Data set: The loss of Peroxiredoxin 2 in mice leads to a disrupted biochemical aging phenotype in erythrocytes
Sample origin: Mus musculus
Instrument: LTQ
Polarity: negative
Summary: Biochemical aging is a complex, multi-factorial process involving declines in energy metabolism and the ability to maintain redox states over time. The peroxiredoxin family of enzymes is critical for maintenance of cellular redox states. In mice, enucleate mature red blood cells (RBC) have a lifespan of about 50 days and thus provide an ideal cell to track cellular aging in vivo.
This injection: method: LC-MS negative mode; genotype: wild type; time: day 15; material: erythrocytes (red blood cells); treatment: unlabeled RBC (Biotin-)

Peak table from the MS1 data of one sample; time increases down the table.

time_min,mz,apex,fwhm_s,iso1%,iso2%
0.69,703.2,1.0e4,2,-,-
0.69,728.0,1.0e4,5,-,-
0.69,104.1,1.0e4,5,-,-
0.69,912.0,9.9e3,3,-,-
0.69,258.8,9.7e3,5,-,-
0.69,729.8,9.4e3,3,-,-
0.69,609.3,9.4e3,5,-,-
0.69,175.1,8.8e3,3,-,-
0.70,734.2,1.5e4,4,-,-
0.70,845.7,1.4e4,3,-,-
0.70,815.1,1.4e4,3,81,-
0.70,744.5,1.4e4,4,-,-
0.70,908.6,1.4e4,3,-,-
0.70,775.5,1.3e4,3,-,-
0.70,564.1,1.3e4,3,-,-
0.70,841.2,1.3e4,3,-,-
0.70,746.6,1.3e4,4,-,-
0.70,563.1,1.2e4,3,-,-
0.70,754.7,1.2e4,4,-,-
0.70,839.2,1.2e4,4,-,-
0.70,397.5,1.1e4,2,-,-
0.70,742.1,1.1e4,4,-,-
0.70,891.6,1.0e4,3,-,-
0.70,780.9,9.5e3,5,-,-
0.70,481.4,9.4e3,3,-,-
0.70,865.1,7.7e3,2,-,-
0.71,724.4,1.5e4,4,-,-
0.71,413.8,1.4e4,4,-,-
0.71,282.2,1.4e4,3,-,-
0.71,906.2,1.3e4,3,65,-
0.71,781.8,1.3e4,5,-,-
0.71,792.8,1.3e4,3,-,-
0.71,226.0,1.2e4,3,-,-
0.71,807.4,1.2e4,3,-,-
0.71,839.9,1.2e4,5,-,-
0.71,711.5,1.2e4,3,-,-
0.71,597.2,1.2e4,4,-,-
0.71,630.0,1.2e4,4,-,-
0.71,759.1,1.2e4,3,-,-
0.71,958.9,1.1e4,3,-,-
0.71,545.0,9.9e3,5,-,-
0.71,478.0,8.7e3,3,-,-
0.71,823.7,7.9e3,4,-,-
0.71,600.1,1.5e4,3,-,-
0.71,662.9,1.5e4,5,-,-
0.71,435.0,1.4e4,4,-,-
0.71,585.9,1.3e4,3,-,-
0.71,711.0,1.3e4,4,-,-
0.71,168.2,1.3e4,3,-,-
0.71,627.9,1.3e4,3,-,-
0.71,798.2,1.1e4,4,-,-
0.71,774.4,1.1e4,5,-,-
0.71,876.7,1.0e4,4,-,-
0.71,174.2,1.0e4,5,-,-
0.71,917.7,9.9e3,4,-,-
0.71,690.1,9.7e3,3,-,-
0.71,489.0,8.6e3,3,-,-
0.71,415.9,8.0e3,3,-,-
0.72,777.6,1.5e4,4,-,-
0.72,669.5,1.4e4,4,-,-
0.72,647.8,1.4e4,3,-,-
0.72,840.3,1.4e4,4,-,-
0.72,752.3,1.4e4,3,-,-
0.72,551.4,1.4e4,5,-,-
0.72,543.5,1.3e4,5,-,-
0.72,610.0,1.3e4,2,-,-
0.72,748.7,1.2e4,7,-,-
0.72,288.0,1.2e4,3,-,-
0.72,745.0,1.1e4,5,-,-
0.72,309.9,1.1e4,3,-,-
0.72,893.8,1.1e4,3,-,-
0.72,738.3,1.1e4,3,-,-
0.72,786.0,1.1e4,3,-,-
0.72,772.5,9.2e3,2,-,-
0.72,526.6,8.5e3,2,-,-
0.73,651.4,1.4e4,3,-,-
0.73,779.6,1.3e4,2,-,-
0.73,407.0,1.1e4,3,-,-
0.73,530.9,1.0e4,3,-,-
0.73,317.8,1.0e4,6,-,-
0.73,116.2,8.9e3,7,-,-
0.73,178.2,7.3e3,3,-,-
0.73,293.0,6.9e3,3,-,-
0.74,449.8,1.0e4,2,-,-
0.74,108.1,8.1e3,34,-,-
0.74,272.0,5.2e3,2,-,-
0.74,235.0,4.5e3,1,-,-
0.74,200.2,4.0e3,3,-,-
0.75,514.8,8.1e3,2,-,-
0.75,341.0,7.8e3,2,-,-
0.75,356.9,6.7e3,3,-,-
0.75,136.2,6.7e3,5,-,-
0.75,155.1,5.7e3,6,-,-
0.75,290.1,5.4e3,1,-,-
0.75,511.5,5.2e3,1,-,-
0.75,359.9,4.9e3,2,-,-
0.76,249.1,8.8e3,5,-,-
0.76,138.2,6.2e3,3,-,-
0.76,304.0,3.4e3,2,-,-
0.76,293.8,3.3e3,2,-,-
0.76,351.2,3.0e3,2,-,-
0.76,301.0,1.9e3,3,-,-
0.76,154.1,1.4e4,2,-,-
0.76,220.2,7.8e3,5,-,-
0.76,214.2,6.2e3,3,-,-
0.76,401.1,4.8e3,3,-,-
0.76,392.2,3.1e3,2,-,-
0.76,198.2,3.0e3,3,-,-
0.76,419.8,2.8e3,2,-,-
0.76,403.6,2.4e3,3,-,-
0.76,426.0,2.4e3,2,-,-
0.77,238.0,2.6e3,3,-,-
0.77,192.1,2.4e3,4,-,-
0.77,423.0,1.4e3,2,-,-
0.78,209.0,5.7e3,4,-,-
0.78,284.4,3.6e3,3,-,-
0.78,111.1,3.3e3,3,-,-
0.78,190.2,3.1e3,4,-,-
0.78,409.1,3.0e3,2,-,-
0.78,263.0,2.4e3,6,-,-
0.78,300.0,2.2e3,2,-,-
0.78,339.9,1.7e3,2,-,-
0.78,378.1,1.7e3,3,-,-
0.79,225.9,1.3e4,3,-,-
0.79,114.2,9.8e3,3,-,-
0.79,202.1,2.4e3,6,-,-
0.79,261.8,1.4e3,6,-,-
0.79,142.2,2.9e3,8,-,-
0.79,236.6,1.4e3,3,-,-
0.80,207.2,5.0e3,6,-,-
0.80,225.1,4.8e3,5,-,-
0.80,210.1,3.1e3,5,-,-
0.80,501.3,2.9e3,3,-,-
0.80,320.6,1.3e3,3,-,-
0.81,196.1,3.1e3,5,-,-
0.81,350.1,2.6e3,3,-,-
0.81,415.1,1.4e3,4,-,-
0.82,273.8,1.4e4,3,22,-
0.82,230.0,1.2e4,3,-,-
0.82,117.1,1.0e4,31,-,-
0.82,264.0,9.7e3,3,28,-
0.82,244.1,6.3e3,4,-,-
0.82,276.0,5.7e3,2,-,-
0.82,266.0,3.9e3,3,-,-
0.82,325.8,3.1e3,2,-,-
0.82,334.2,1.7e3,3,-,-
0.82,495.0,1.4e3,2,-,-
0.82,394.9,1.3e3,3,-,-
0.83,259.9,3.7e3,3,-,-
0.83,328.9,3.5e3,3,-,-
0.83,285.3,2.2e3,4,-,-
0.83,193.1,2.0e3,7,-,-
0.83,479.1,1.7e3,2,-,-
0.83,686.1,1.5e3,3,-,-
0.84,141.1,4.2e3,51,-,-
0.84,212.1,2.6e3,5,-,-
0.84,327.3,2.5e3,4,-,-
0.84,280.4,1.4e3,6,-,-
0.85,301.2,1.4e3,5,-,-
0.86,267.2,2.0e3,4,-,-
0.86,257.4,1.3e3,4,-,-
0.87,360.0,1.7e3,3,-,-
0.88,643.2,2.6e3,2,54,28
0.88,321.1,2.3e3,3,-,-
0.88,663.9,1.6e3,4,14,-
0.89,288.1,4.0e3,3,27,-
0.89,351.0,1.9e3,3,-,-
0.89,286.2,1.8e3,4,-,-
0.89,558.3,1.6e3,2,-,-
0.89,482.3,1.5e3,3,-,-
0.90,344.5,1.6e3,4,-,-
0.92,300.9,1.5e3,7,-,-
0.93,536.2,1.3e3,4,-,-
0.94,263.2,6.8e3,3,-,-
0.94,204.0,1.9e3,3,-,-
0.94,804.2,1.7e3,3,67,-
0.94,363.3,1.6e3,6,-,-
0.95,247.9,5.8e3,2,-,-
0.95,201.9,3.0e3,3,-,-
0.95,296.1,2.0e3,4,-,-
0.95,237.8,1.9e3,2,-,-
0.96,543.8,2.3e3,6,-,-
0.96,347.8,1.8e3,3,-,-
0.96,267.2,1.7e3,4,-,-
0.97,247.2,1.9e3,4,-,-
0.97,234.3,1.3e3,5,-,-
0.99,144.3,6.2e3,23,-,-
0.99,195.0,3.5e3,7,-,-
0.99,372.8,1.9e3,5,-,-
0.99,127.1,1.2e4,4,-,-
1.01,156.3,2.8e3,28,-,-
1.01,266.7,1.7e3,4,-,-
1.02,260.8,2.2e3,3,-,-
1.02,320.2,3.9e3,2,-,-
1.02,246.1,1.6e3,9,-,-
1.03,242.2,1.6e3,5,-,-
1.03,250.8,1.3e3,4,-,-
1.04,300.2,1.5e3,4,-,-
1.05,200.2,3.8e3,3,-,-
1.05,224.1,3.1e3,3,-,-
